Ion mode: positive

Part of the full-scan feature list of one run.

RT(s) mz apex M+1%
974 616.581 4.3e1 -
974 357.258 3.4e1 -
974 546.501 2.6e1 -
974 520.475 2.2e1 -
975 654.635 2.8e1 -
975 542.566 2.1e1 -
975 700.652 2.0e1 -
975 488.385 1.4e1 -
975 605.578 3.4e1 -
975 558.501 2.0e1 -
975 105.955 1.5e1 -
976 510.487 4.5e1 -
976 646.605 4.2e1 -
976 674.660 3.7e1 -
976 140.999 2.9e1 -
976 573.501 2.8e1 -
976 498.491 2.8e1 -
976 496.475 2.6e1 -
976 583.603 1.9e1 -
976 607.583 3.4e1 -
976 614.552 3.2e1 -
976 619.594 3.0e1 -
976 649.639 2.8e1 -
976 443.335 1.6e1 -
976 584.610 1.6e1 -
977 568.578 6.3e1 -
977 184.989 4.2e1 -
977 524.514 4.0e1 -
977 574.520 3.7e1 -
977 556.567 3.2e1 -
977 706.703 3.1e1 -
977 676.660 2.9e1 -
977 647.626 2.8e1 -
977 668.617 2.6e1 -
977 508.474 2.5e1 -
977 661.636 2.3e1 -
977 583.586 2.1e1 -
977 528.532 1.8e1 -
977 761.564 1.4e1 -
977 632.598 4.8e1 -
977 581.571 4.4e1 -
977 182.189 3.3e1 -
977 141.958 2.1e1 -
978 634.156 6.3e1 -
978 628.189 5.6e1 -
978 579.553 4.2e1 -
978 643.214 3.7e1 -
978 549.522 3.0e1 -
978 637.643 2.3e1 -
978 763.489 1.8e1 -
978 673.622 1.7e1 -
978 599.513 1.4e1 -
978 552.539 6.0e1 -
978 577.540 4.1e1 -
978 551.516 3.7e1 -
978 621.609 3.6e1 -
978 565.549 3.3e1 -
978 658.608 3.0e1 -
978 103.959 2.7e1 -
978 102.130 2.2e1 -
978 408.358 1.3e1 -
979 568.569 6.4e1 -
979 596.608 5.4e1 -
979 618.583 5.1e1 -
979 536.513 5.0e1 -
979 652.670 4.1e1 -
979 146.981 4.0e1 -
979 664.671 3.7e1 -
979 140.995 2.7e1 -
979 111.519 2.2e1 -
979 764.522 1.8e1 -
979 636.634 4.6e1 -
979 607.593 3.4e1 -
979 637.430 1.9e1 -
979 707.481 1.4e1 -
980 622.618 6.1e1 -
980 593.581 4.2e1 -
980 510.492 3.4e1 -
980 663.470 2.9e1 -
980 656.602 2.5e1 -
980 585.491 2.2e1 -
980 608.608 5.9e1 -
980 602.560 4.1e1 -
980 586.520 3.0e1 -
980 641.565 2.0e1 -
980 440.356 1.6e1 -
980 613.528 1.6e1 -
980 273.163 1.5e1 -
980 927.271 1.4e1 -
981 337.328 5.1e1 -
981 644.603 4.0e1 -
981 522.494 3.4e1 -
981 576.545 5.7e1 -
981 538.525 4.8e1 -
981 607.579 3.8e1 -
981 186.977 2.0e1 -
981 700.655 1.9e1 -
982 567.555 3.4e1 -
982 623.627 2.9e1 -
982 546.491 2.5e1 -
982 663.647 2.3e1 -
982 391.293 1.9e1 -
982 556.440 1.5e1 -
982 624.627 4.8e1 -
982 100.508 3.0e1 -
982 371.287 2.8e1 -
982 679.447 2.7e1 -
982 424.360 2.1e1 -
982 520.476 2.1e1 -
982 664.465 1.5e1 -
982 170.096 1.3e1 -
983 618.590 6.2e1 -
983 540.549 4.3e1 -
983 401.284 3.6e1 -
983 672.641 3.5e1 -
983 563.522 3.0e1 -
983 712.675 1.7e1 -
983 534.503 3.1e1 -
983 702.684 2.3e1 -
983 523.499 1.9e1 -
983 920.693 1.4e1 -
984 406.326 5.0e1 -
984 357.265 3.3e1 -
984 589.542 3.3e1 -
984 658.622 3.2e1 -
984 925.622 2.2e1 -
984 457.327 1.6e1 -
984 141.955 1.2e1 -
984 622.607 5.2e1 -
984 554.558 4.8e1 -
984 881.614 3.2e1 -
984 551.535 3.1e1 -
984 485.373 3.1e1 -
984 649.635 2.5e1 -
984 669.587 1.8e1 -
984 694.725 1.2e1 -
985 182.189 4.5e1 -
985 630.604 3.8e1 -
985 686.638 2.8e1 -
985 703.543 1.9e1 -
985 608.608 6.0e1 -
985 620.609 5.4e1 -
985 631.592 2.3e1 -
985 527.543 1.1e1 -
986 662.650 4.9e1 -
986 534.495 3.3e1 -
986 551.525 3.2e1 -
986 313.231 3.1e1 -
986 575.525 2.9e1 -
986 445.315 2.9e1 -
986 628.559 2.7e1 -
986 677.656 2.4e1 -
986 223.993 2.0e1 -
986 441.358 1.6e1 -
986 105.955 1.3e1 -
986 621.603 3.6e1 -
986 704.682 2.7e1 -
986 514.520 1.3e1 -
987 633.600 3.3e1 -
987 670.604 2.5e1 -
987 112.087 2.2e1 -
987 567.565 4.1e1 -
987 401.294 3.7e1 -
987 751.523 2.4e1 -
987 706.695 2.3e1 -
987 716.703 1.9e1 -
988 636.627 4.9e1 -
988 602.555 4.3e1 -
988 588.539 4.0e1 -
988 591.560 3.2e1 -
988 678.690 2.9e1 -
988 560.516 2.8e1 -
988 243.884 2.6e1 -
988 653.645 2.6e1 -
988 564.537 5.1e1 -
988 690.668 3.1e1 -
988 508.475 2.8e1 -
988 546.489 2.3e1 -
988 102.088 2.3e1 -
988 583.591 2.2e1 -
988 250.180 1.9e1 -
989 579.554 4.3e1 -
989 385.299 3.6e1 -
989 788.600 3.2e1 -
989 184.987 2.8e1 -
989 537.505 2.8e1 -
989 273.159 1.6e1 -
989 604.562 5.3e1 -
989 565.538 4.4e1 -
989 357.261 4.4e1 -
989 632.600 4.1e1 -
989 635.606 2.9e1 -
989 561.500 2.9e1 -
989 794.560 2.6e1 -
989 102.127 2.4e1 -
989 700.653 2.1e1 -
989 487.358 2.0e1 -
990 552.541 5.9e1 -
990 605.570 3.9e1 -
990 567.559 3.8e1 -
990 536.507 3.7e1 -
990 621.610 3.4e1 -
990 591.554 3.2e1 -
990 666.693 2.1e1 -
990 541.550 1.4e1 -
990 105.957 1.4e1 -
990 327.248 1.3e1 -
990 673.526 1.1e1 -
990 554.548 4.6e1 -
990 650.649 4.4e1 -
990 572.496 2.5e1 -
990 750.530 2.3e1 -
990 641.575 2.0e1 -
990 689.688 1.3e1 -
991 634.626 4.5e1 -
991 676.666 3.1e1 -
991 623.631 3.0e1 -
991 498.492 2.2e1 -
991 702.556 1.9e1 -
991 524.509 4.2e1 -
991 644.600 3.3e1 -
991 588.535 3.0e1 -
991 565.549 2.8e1 -
991 647.621 2.7e1 -
991 273.168 2.3e1 -
991 489.350 2.1e1 -
991 745.568 1.8e1 -
991 459.335 1.5e1 -
992 636.639 4.8e1 64
992 813.513 4.1e1 -
992 616.572 3.7e1 -
992 595.592 3.7e1 -
992 559.500 2.1e1 -
992 339.343 1.7e1 -
992 149.026 1.4e1 -
992 124.086 1.3e1 -
992 604.573 4.9e1 -
992 610.621 4.9e1 -
992 660.628 4.8e1 -
992 512.509 2.9e1 -
992 217.105 2.8e1 -
992 532.484 2.4e1 -
992 493.450 1.3e1 -
993 562.533 4.3e1 -
993 598.513 1.9e1 -
993 243.882 1.5e1 -
993 557.456 1.3e1 -
993 538.527 4.6e1 -
993 624.628 4.3e1 -
993 658.608 2.7e1 -
993 145.958 1.8e1 -
994 606.580 5.7e1 -
994 646.608 4.6e1 -
994 406.332 4.3e1 38
994 523.496 2.2e1 -
994 112.089 2.2e1 -
994 677.498 2.2e1 -
994 380.330 1.7e1 -
994 136.020 1.5e1 -
994 170.103 1.4e1 -
994 688.496 1.4e1 -
994 325.325 6.3e1 -
994 656.538 5.5e1 -
994 608.606 5.3e1 -
994 408.361 1.5e1 -
994 715.192 1.2e1 -
995 568.571 5.3e1 -
995 690.683 2.9e1 -
995 415.297 2.3e1 -
995 250.176 2.2e1 -
995 571.492 2.1e1 -
995 519.455 1.6e1 -
995 393.303 1.4e1 -
995 596.604 4.3e1 -
995 401.285 3.5e1 -
995 672.633 3.4e1 -
995 549.505 3.0e1 -
995 649.623 2.9e1 -
995 613.527 2.7e1 -
995 587.530 2.6e1 -
996 634.614 5.2e1 -
996 510.488 4.3e1 -
996 607.580 4.0e1 -
996 445.311 3.2e1 -
996 617.448 3.2e1 -
996 704.697 2.4e1 -
996 341.258 2.2e1 -
996 631.581 2.2e1 -
996 622.630 5.6e1 -
996 579.549 4.2e1 -
996 628.571 2.8e1 -
996 443.329 2.8e1 -
996 542.552 1.9e1 -
996 124.085 1.2e1 -
997 536.520 3.4e1 -
997 385.291 3.1e1 -
997 595.594 2.9e1 -
997 170.095 1.6e1 -
997 313.239 3.4e1 -
997 548.517 2.9e1 -
997 619.441 2.4e1 -
997 673.642 1.6e1 -
998 562.520 4.0e1 -
998 610.618 3.8e1 -
998 575.500 3.3e1 -
998 560.512 2.7e1 -
998 609.621 2.4e1 -
998 652.552 1.4e1 -
999 632.601 4.3e1 -
999 529.400 3.4e1 -
999 733.559 2.0e1 -
999 507.447 1.3e1 -
999 588.538 4.6e1 -
999 524.492 3.9e1 -
999 577.540 2.9e1 -
999 628.582 2.6e1 -
999 508.468 2.5e1 -
999 597.487 1.3e1 -
999 505.436 1.2e1 -
1000 624.638 4.1e1 -
1000 593.568 3.6e1 -
1000 602.555 3.3e1 -
1000 605.570 3.2e1 -
1000 487.355 2.4e1 -
1000 651.650 2.3e1 -
1000 380.337 1.4e1 -
1000 578.557 6.0e1 -
1000 574.523 3.6e1 -
1000 103.958 2.7e1 -
1000 584.603 2.7e1 -
1000 371.268 2.2e1 -
1000 707.492 2.1e1 -
1000 112.085 1.7e1 -
1000 730.714 1.5e1 -
1001 644.594 4.5e1 -
1001 441.352 2.9e1 -
1001 520.480 2.3e1 -
1001 558.499 1.8e1 -
1001 751.515 1.8e1 -
1001 504.429 1.7e1 -
1001 538.511 4.2e1 -
1001 581.569 3.6e1 -
1001 619.594 2.5e1 -
1001 112.088 1.9e1 -
1001 102.092 1.9e1 -
1001 763.517 1.3e1 -
1002 146.981 4.1e1 -
1002 250.182 1.4e1 -
1002 436.346 6.8e1 -
1002 167.035 6.1e1 -
1002 630.596 3.4e1 -
1002 473.348 1.8e1 -
1003 338.343 4.2e1 -
1003 533.363 2.0e1 -
1003 431.251 1.6e1 -
1003 714.685 1.5e1 -
1003 359.242 1.4e1 -
1003 366.334 1.1e1 -
1003 652.657 3.0e1 -
1003 647.608 1.9e1 -
1003 733.538 1.8e1 -
1004 783.571 5.4e1 -
1004 784.585 3.7e1 -
1004 579.557 3.7e1 -
1004 690.677 3.3e1 -
1004 129.988 1.5e1 -
1004 616.572 4.6e1 -
1004 537.518 3.8e1 -
1004 595.586 3.3e1 -
1004 372.313 2.7e1 -
1004 492.453 1.4e1 -
1005 668.616 2.2e1 -
1005 608.606 6.0e1 -
1005 620.602 5.9e1 -
1005 399.307 3.2e1 -
1005 512.512 2.8e1 -
1005 573.480 2.7e1 -
1005 569.577 2.4e1 -
1005 102.126 2.4e1 -
1005 523.497 2.2e1 -
1006 600.522 2.9e1 -
1006 601.536 2.5e1 -
1006 111.020 2.3e1 -
1006 508.486 2.2e1 -
1006 635.625 2.2e1 -
1006 677.683 1.8e1 -
1006 335.272 1.1e1 -
1006 638.214 4.2e1 -
1006 626.190 3.8e1 -
1006 313.233 3.5e1 -
1006 615.139 2.2e1 -
1006 112.017 1.5e1 -
1007 607.587 4.2e1 -
1007 658.612 3.7e1 -
1007 543.446 1.2e1 -
1007 564.543 5.7e1 59
1007 534.500 2.4e1 -
1007 763.518 2.1e1 -
1008 608.596 7.2e1 -
1008 624.626 4.1e1 -
